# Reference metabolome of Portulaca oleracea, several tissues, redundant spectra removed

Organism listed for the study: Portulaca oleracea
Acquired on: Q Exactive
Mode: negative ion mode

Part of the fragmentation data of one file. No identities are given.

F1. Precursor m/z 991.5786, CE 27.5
# intense (> 40 %)
277.2169 / 474.2620
# faint (≤ 10 %)
78.9577 / 140.0107 / 214.0479 / 278.2203 / 475.2656

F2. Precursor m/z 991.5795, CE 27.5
# intense (> 40 %)
277.2170 / 474.2621
# moderate (10–40 %)
78.9577 / 196.0373 / 475.2654
# faint (≤ 10 %)
140.0107 / 152.9949 / 214.0479 / 278.2204

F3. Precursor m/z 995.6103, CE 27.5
# intense (> 40 %)
279.2327 / 476.2779
# faint (≤ 10 %)
78.9577 / 140.0108 / 214.0480 / 280.2361 / 477.2813

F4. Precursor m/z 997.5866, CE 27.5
# intense (> 40 %)
152.9948 / 245.0428 / 481.2570
# moderate (10–40 %)
78.9576 / 171.0051 / 253.2165
# faint (≤ 10 %)
74.9115 / 85.9641 / 133.0133 / 162.8864 / 188.0432 / 296.9529 / 456.8453 / 482.2603

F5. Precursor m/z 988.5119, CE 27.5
# intense (> 40 %)
925.5161
# moderate (10–40 %)
71.0124 / 926.5202
# faint (≤ 10 %)
72.9918 / 73.0282 / 75.0073 / 83.0125 / 85.0282 / 87.0074 / 89.0230 / 95.0126 / 99.0077 / 101.0231 / 113.0230 / 131.0339 / 143.0335 / 205.0711 / 439.3570

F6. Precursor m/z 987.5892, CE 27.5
# intense (> 40 %)
311.2226
# moderate (10–40 %)
171.1017 / 277.2171 / 397.1347 / 415.1451
# faint (≤ 10 %)
71.0125 / 87.0074 / 89.0232 / 101.0231 / 113.0232 / 119.0337 / 125.0232 / 127.1117 / 129.0911 / 139.1118 / 185.1173 / 197.1175 / 201.1125 / 211.1334 / 235.0820 / 293.2121 / 312.2259 / 398.1381

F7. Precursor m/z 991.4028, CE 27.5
# intense (> 40 %)
175.1120 / 399.1658
# moderate (10–40 %)
71.0125 / 160.0885 / 219.1021
# faint (≤ 10 %)
83.0490 / 85.0282 / 89.0232 / 93.0698 / 101.0232 / 113.0233 / 119.0339 / 133.1013 / 145.0649 / 159.0807 / 173.0964 / 176.1154 / 400.1692 / 429.1762 / 591.2297

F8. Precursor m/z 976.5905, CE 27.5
# intense (> 40 %)
152.9949 / 245.0428 / 481.2571
# moderate (10–40 %)
78.9577 / 171.0056 / 253.2171
# faint (≤ 10 %)
96.9684 / 227.0322 / 277.2171 / 482.2606

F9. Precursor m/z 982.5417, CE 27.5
# intense (> 40 %)
277.2173 / 505.2575
# moderate (10–40 %)
78.9578 / 152.9950 / 506.2606
# faint (≤ 10 %)
227.0323 / 245.0430 / 278.2206 / 476.2776

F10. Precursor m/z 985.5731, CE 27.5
# intense (> 40 %)
309.2068
# moderate (10–40 %)
291.1965 / 397.1347
# faint (≤ 10 %)
71.0125 / 89.0231 / 101.0232 / 153.1274 / 181.1225 / 197.1173 / 247.2063 / 277.2172 / 310.2103 / 415.1456

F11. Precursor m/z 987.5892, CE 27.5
# intense (> 40 %)
311.2225
# faint (≤ 10 %)
167.1431 / 195.1383 / 277.2171 / 293.2121 / 312.2260 / 397.1346

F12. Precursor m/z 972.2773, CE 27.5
# intense (> 40 %)
145.0286 / 148.0395 / 150.0551 / 194.0452 / 826.2414
# moderate (10–40 %)
117.0335 / 119.0492 / 680.2037 / 972.2784
# faint (≤ 10 %)
71.0125 / 89.0232 / 101.0232 / 113.0235 / 132.0443 / 146.0324 / 147.0317 / 149.0472 / 151.0589 / 163.0392 / 202.0502 / 221.0664 / 296.0927 / 340.0824 / 631.1893 / 827.2432

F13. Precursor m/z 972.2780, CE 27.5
# intense (> 40 %)
145.0286 / 148.0395 / 150.0551 / 194.0452 / 826.2413
# moderate (10–40 %)
117.0335 / 119.0492 / 680.2040 / 972.2774
# faint (≤ 10 %)
71.0125 / 89.0231 / 101.0232 / 113.0234 / 132.0445 / 146.0325 / 147.0314 / 149.0475 / 151.0584 / 161.0447 / 163.0392 / 174.0554 / 202.0501 / 296.0928 / 340.0822 / 631.1880 / 827.2435

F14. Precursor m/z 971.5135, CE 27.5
# intense (> 40 %)
277.2171 / 474.2623
# faint (≤ 10 %)
78.9578 / 140.0104 / 214.0482 / 278.2204 / 475.2660 / 971.5134

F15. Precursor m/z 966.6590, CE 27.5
# intense (> 40 %)
966.6603
# moderate (10–40 %)
905.6683 / 906.6732
# faint (≤ 10 %)
71.0127 / 81.0333 / 83.0489 / 89.0232 / 96.9588 / 123.9945 / 135.0441 / 148.0394 / 161.0232 / 207.1483 / 225.1602 / 226.1625 / 399.9951 / 451.3244 / 453.3349 / 663.6922 / 904.6594 / 907.6648

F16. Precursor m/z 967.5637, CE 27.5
# intense (> 40 %)
277.2172 / 397.1349
# moderate (10–40 %)
71.0125 / 89.0232 / 101.0232 / 291.1966 / 415.1457
# faint (≤ 10 %)
72.9918 / 73.0283 / 83.0127 / 85.0284 / 87.0075 / 97.0283 / 113.0233 / 119.0340 / 125.0233 / 143.0341 / 161.0447 / 165.1275 / 179.0557 / 235.0818 / 247.2059 / 273.1864 / 278.2197 / 287.0764 / 305.0876 / 398.1378 / 675.3619

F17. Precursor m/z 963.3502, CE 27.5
# intense (> 40 %)
138.0312 / 153.0548 / 313.1081
# moderate (10–40 %)
133.0648 / 207.0656 / 517.1713
# faint (≤ 10 %)
71.0125 / 109.0284 / 149.0234 / 154.0580 / 177.0188 / 192.0421 / 224.0322 / 314.1115 / 518.1743

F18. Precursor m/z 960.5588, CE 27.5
# intense (> 40 %)
245.0428 / 481.2570
# moderate (10–40 %)
78.9577 / 152.9949 / 171.0056 / 253.2170
# faint (≤ 10 %)
96.9684 / 281.2489 / 478.2928 / 482.2602

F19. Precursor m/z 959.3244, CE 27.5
# intense (> 40 %)
101.0232 / 134.0363 / 160.0156 / 175.0391 / 193.0498 / 959.3237
# moderate (10–40 %)
71.0125 / 73.0282 / 85.0282 / 87.0075 / 97.0282 / 113.0231 / 132.0208 / 178.0260
# faint (≤ 10 %)
69.0331 / 83.0125 / 89.0233 / 117.0336 / 125.0234 / 131.0336 / 143.0339 / 149.0598 / 151.0602 / 161.0446 / 176.0464 / 191.0706 / 221.0660 / 235.0612

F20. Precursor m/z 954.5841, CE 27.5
# intense (> 40 %)
78.9577 / 152.9949
# moderate (10–40 %)
433.2358
# faint (≤ 10 %)
96.9684 / 150.9794 / 171.0055 / 434.2386

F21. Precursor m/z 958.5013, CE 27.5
# intense (> 40 %)
895.5061
# moderate (10–40 %)
71.0125 / 85.0282 / 896.5106
# faint (≤ 10 %)
73.0281 / 75.0075 / 83.0125 / 87.0073 / 95.0127 / 99.0076 / 101.0230 / 113.0235 / 131.0342 / 143.0338

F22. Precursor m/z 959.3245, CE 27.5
# intense (> 40 %)
101.0232 / 134.0363 / 160.0156 / 175.0391 / 193.0498 / 959.3243
# moderate (10–40 %)
71.0125 / 73.0281 / 85.0282 / 97.0281 / 113.0231 / 132.0206 / 149.0598 / 178.0263
# faint (≤ 10 %)
69.0331 / 83.0125 / 87.0074 / 89.0232 / 117.0331 / 125.0235 / 135.0395 / 143.0342 / 151.0601 / 161.0203 / 161.0444 / 176.0457 / 191.0702 / 235.0607

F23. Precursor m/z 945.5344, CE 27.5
# intense (> 40 %)
78.9578 / 152.9949
# moderate (10–40 %)
431.2201
# faint (≤ 10 %)
96.9685 / 171.0056 / 432.2234

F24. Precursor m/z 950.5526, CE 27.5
# intense (> 40 %)
78.9577 / 152.9949
# moderate (10–40 %)
431.2200
# faint (≤ 10 %)
96.9684 / 150.9792 / 171.0055 / 432.2232

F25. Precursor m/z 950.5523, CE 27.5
# intense (> 40 %)
78.9577 / 152.9949
# moderate (10–40 %)
431.2199
# faint (≤ 10 %)
96.9684 / 150.9794 / 171.0056 / 432.2234

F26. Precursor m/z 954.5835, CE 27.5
# intense (> 40 %)
78.9577 / 152.9949
# moderate (10–40 %)
433.2358
# faint (≤ 10 %)
96.9684 / 150.9793 / 171.0055 / 434.2390

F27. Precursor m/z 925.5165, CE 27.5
# intense (> 40 %)
925.5163
# moderate (10–40 %)
71.0125 / 75.0074 / 85.0282 / 101.0233 / 113.0233
# faint (≤ 10 %)
68.9968 / 69.0332 / 72.9917 / 73.0282 / 83.0125 / 85.9996 / 87.0075 / 87.0438 / 89.0231 / 95.0127 / 97.0281 / 99.0075 / 103.0388 / 115.0388 / 119.0336 / 131.0339 / 143.0341 / 163.0602 / 205.0712 / 439.3590 / 509.3970 / 907.5087

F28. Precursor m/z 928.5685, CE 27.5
# intense (> 40 %)
78.9578 / 152.9949
# moderate (10–40 %)
433.2360
# faint (≤ 10 %)
96.9685 / 171.0057 / 434.2395

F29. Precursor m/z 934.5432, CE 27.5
# intense (> 40 %)
245.0429 / 481.2572
# moderate (10–40 %)
78.9578 / 152.9949 / 171.0056 / 253.2171
# faint (≤ 10 %)
96.9685 / 175.0238 / 227.0327 / 452.2779 / 482.2607

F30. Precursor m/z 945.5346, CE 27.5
# intense (> 40 %)
78.9578 / 152.9949
# moderate (10–40 %)
431.2202
# faint (≤ 10 %)
96.9684 / 171.0056 / 432.2235

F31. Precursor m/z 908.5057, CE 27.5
# intense (> 40 %)
78.9577 / 152.9948 / 476.2781
# moderate (10–40 %)
171.0055 / 279.2327 / 431.2200
# faint (≤ 10 %)
96.9684 / 196.0374 / 280.2361 / 432.2241 / 477.2814

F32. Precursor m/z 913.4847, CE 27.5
# intense (> 40 %)
152.9948 / 245.0427 / 481.2570
# moderate (10–40 %)
78.9577 / 171.0056 / 253.2169
# faint (≤ 10 %)
96.9683 / 227.0319 / 246.0466 / 431.2214 / 482.2600

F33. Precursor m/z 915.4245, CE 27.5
# intense (> 40 %)
301.0351 / 463.0880
# moderate (10–40 %)
151.0028 / 271.0248 / 300.0274
# faint (≤ 10 %)
107.0127 / 121.0284 / 175.0032 / 178.9972 / 191.0554 / 243.0298 / 255.0292 / 272.0295 / 299.0198 / 302.0385 / 462.0802 / 464.0908

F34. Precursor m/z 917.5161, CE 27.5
# intense (> 40 %)
255.2326 / 483.2723
# moderate (10–40 %)
78.9577 / 152.9949 / 484.2762
# faint (≤ 10 %)
199.1335 / 227.0316 / 245.0427 / 256.2361 / 277.2171 / 397.1346 / 433.2363 / 481.2575 / 482.2590

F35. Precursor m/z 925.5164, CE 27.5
# intense (> 40 %)
925.5163
# moderate (10–40 %)
71.0125 / 75.0075 / 85.0282 / 99.0076 / 101.0232 / 113.0232
# faint (≤ 10 %)
68.9968 / 72.9918 / 73.0282 / 83.0126 / 85.9997 / 87.0075 / 87.0438 / 89.0231 / 95.0127 / 103.0387 / 115.0392 / 119.0336 / 131.0340 / 143.0340 / 145.0496 / 163.0607 / 205.0711 / 439.3582 / 509.4005 / 553.3846 / 907.5020

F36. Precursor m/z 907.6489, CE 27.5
# intense (> 40 %)
229.1440
# moderate (10–40 %)
677.4966
# faint (≤ 10 %)
83.0490 / 127.1117 / 171.1017 / 209.1177 / 211.1333 / 230.1474 / 678.4999

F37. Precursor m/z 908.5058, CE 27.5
# intense (> 40 %)
78.9577 / 152.9949
# moderate (10–40 %)
279.2327 / 431.2199 / 476.2781
# faint (≤ 10 %)
96.9684 / 150.9793 / 171.0055 / 280.2362 / 432.2237 / 477.2812

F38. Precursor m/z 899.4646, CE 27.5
# intense (> 40 %)
899.4641
# moderate (10–40 %)
71.0125 / 175.0238 / 197.1175 / 277.2171
# faint (≤ 10 %)
69.0332 / 72.9918 / 73.0282 / 75.0076 / 83.0126 / 85.0283 / 87.0075 / 89.0232 / 95.0126 / 97.0280 / 101.0231 / 113.0233 / 115.0023 / 125.0232 / 151.1116 / 161.0962 / 171.1022 / 179.1074 / 198.1213 / 278.2200 / 285.1340 / 397.1358 / 781.4352

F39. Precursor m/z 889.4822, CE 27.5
# intense (> 40 %)
78.9578 / 152.9950 / 171.1019 / 277.2173 / 397.1349
# moderate (10–40 %)
71.0126 / 89.0232 / 101.0233 / 379.1250 / 433.2354 / 535.1845
# faint (≤ 10 %)
83.0125 / 85.0284 / 87.0074 / 96.9683 / 113.0233 / 125.0232 / 161.0446 / 171.0054 / 172.1056 / 179.0558 / 235.0822 / 278.2209 / 398.1381 / 415.1454 / 481.2580 / 551.2358 / 569.2441

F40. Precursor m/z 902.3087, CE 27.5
# intense (> 40 %)
175.1119 / 219.1021 / 399.1658
# moderate (10–40 %)
71.0125 / 145.0285 / 160.0885 / 340.0824 / 502.1351
# faint (≤ 10 %)
83.0488 / 89.0232 / 93.0697 / 101.0233 / 113.0231 / 117.0335 / 119.0342 / 133.1010 / 145.0650 / 148.0393 / 150.0552 / 157.1012 / 159.0809 / 173.0963 / 176.1152 / 194.0451 / 220.1056 / 296.0925 / 400.1689 / 503.1387

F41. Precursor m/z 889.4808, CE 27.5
# intense (> 40 %)
171.1019 / 277.2173 / 397.1351
# moderate (10–40 %)
71.0126 / 78.9578 / 89.0231 / 101.0232 / 152.9949 / 379.1240
# faint (≤ 10 %)
85.0284 / 87.0075 / 97.0283 / 113.0232 / 119.0337 / 125.0232 / 143.0342 / 161.0449 / 172.1052 / 179.0557 / 235.0823 / 278.2205 / 287.0765 / 398.1391 / 415.1451 / 433.2360 / 481.2570 / 535.1859 / 675.3611

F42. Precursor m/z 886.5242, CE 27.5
# intense (> 40 %)
78.9578 / 152.9949
# moderate (10–40 %)
209.1177 / 210.1211 / 255.2327 / 277.2172 / 433.2360 / 452.2782
# faint (≤ 10 %)
71.0125 / 89.0233 / 96.9685 / 101.0232 / 150.9790 / 171.0057 / 196.0374 / 227.1283 / 256.2358 / 278.2205 / 397.1345 / 398.1381 / 415.1461 / 434.2392 / 453.2809

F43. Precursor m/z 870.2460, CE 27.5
# intense (> 40 %)
145.0285 / 150.0551 / 194.0451
# moderate (10–40 %)
117.0335 / 148.0395 / 190.0264 / 205.0500 / 296.0926 / 340.0824 / 518.1513 / 529.1561 / 664.1876 / 724.2092
# faint (≤ 10 %)
146.0322 / 149.0236 / 149.0476 / 151.0588 / 164.0470 / 175.0026 / 176.0108 / 191.0341 / 195.0481 / 202.0507 / 223.0606 / 519.1577 / 665.1919 / 725.2095 / 870.2443

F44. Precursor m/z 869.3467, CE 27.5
# intense (> 40 %)
805.2942 / 837.3201
# moderate (10–40 %)
71.0125 / 89.0232 / 134.0601 / 319.1302 / 666.2310 / 806.2969 / 838.3223 / 869.3478
# faint (≤ 10 %)
85.0282 / 94.0287 / 101.0233 / 106.0647 / 113.0230 / 150.0553 / 152.0707 / 229.0978 / 277.0973 / 278.1051 / 279.0771 / 279.1118 / 293.0931 / 295.1090 / 638.2361 / 712.2757 / 761.3069 / 777.3022

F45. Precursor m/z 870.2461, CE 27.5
# intense (> 40 %)
150.0551 / 160.0157 / 175.0392 / 194.0451 / 694.1983
# moderate (10–40 %)
132.0206 / 134.0363 / 148.0394 / 161.0235 / 193.0501 / 326.1031 / 370.0929 / 518.1513
# faint (≤ 10 %)
71.0125 / 133.0284 / 135.0447 / 147.0317 / 149.0470 / 149.0598 / 151.0589 / 176.0444 / 195.0490 / 282.1126 / 371.0959 / 499.1451 / 500.1482 / 695.2003 / 870.2462

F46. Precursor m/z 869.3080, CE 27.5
# intense (> 40 %)
203.1283 / 245.1392
# moderate (10–40 %)
157.1224 / 185.1175
# faint (≤ 10 %)
127.1118 / 151.0027 / 204.1317 / 246.1424 / 271.0611 / 579.1711

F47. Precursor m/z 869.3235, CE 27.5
# intense (> 40 %)
165.0184 / 180.0420 / 195.0656 / 225.0763
# moderate (10–40 %)
137.0234 / 166.0264 / 179.0342 / 181.0498 / 210.0530 / 417.1552 / 595.2181
# faint (≤ 10 %)
109.0283 / 136.0156 / 151.0026 / 151.0393 / 164.0099 / 179.0700 / 194.0582 / 195.0292 / 196.0687 / 209.0813 / 226.0799 / 403.1402 / 451.1611 / 594.2046 / 596.2228 / 643.2413 / 773.2779

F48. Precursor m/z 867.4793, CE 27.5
# intense (> 40 %)
78.9578 / 152.9949
# moderate (10–40 %)
433.2358
# faint (≤ 10 %)
96.9685 / 171.0056 / 434.2391

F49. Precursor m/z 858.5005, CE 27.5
# intense (> 40 %)
175.0630 / 300.1606 / 344.1866 / 858.5005
# moderate (10–40 %)
211.1333 / 219.0896 / 277.2173 / 318.1707 / 362.1971 / 598.2870
# faint (≤ 10 %)
61.9870 / 101.0232 / 135.0442 / 138.0547 / 147.0441 / 159.0440 / 160.0396 / 174.0550 / 175.0395 / 189.0547 / 203.0704 / 300.1948 / 301.1640 / 326.1755 / 345.1897 / 580.2743 / 599.2916 / 814.4692

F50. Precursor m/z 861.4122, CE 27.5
# intense (> 40 %)
71.0125 / 757.4007 / 775.4127
# moderate (10–40 %)
73.0281 / 83.0126 / 85.0282 / 87.0074 / 89.0232 / 101.0232 / 113.0232 / 125.0233 / 758.4019 / 776.4148 / 817.4183
# faint (≤ 10 %)
61.9870 / 72.9917 / 78.9577 / 97.0282 / 99.0076 / 103.0390 / 119.0339 / 124.0153 / 131.0339 / 143.0337 / 163.0602 / 205.0709 / 611.3451 / 613.3576

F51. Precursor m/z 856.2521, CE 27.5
# intense (> 40 %)
148.0394 / 150.0551 / 194.0452 / 680.2042 / 856.2508
# moderate (10–40 %)
160.0157 / 161.0236 / 175.0392 / 326.1029
# faint (≤ 10 %)
71.0125 / 89.0231 / 101.0230 / 113.0231 / 123.0438 / 132.0206 / 133.0286 / 147.0321 / 149.0473 / 151.0585 / 161.0446 / 164.0342 / 174.0550 / 195.0484 / 202.0501 / 221.0662 / 311.0800 / 370.0918 / 681.2033
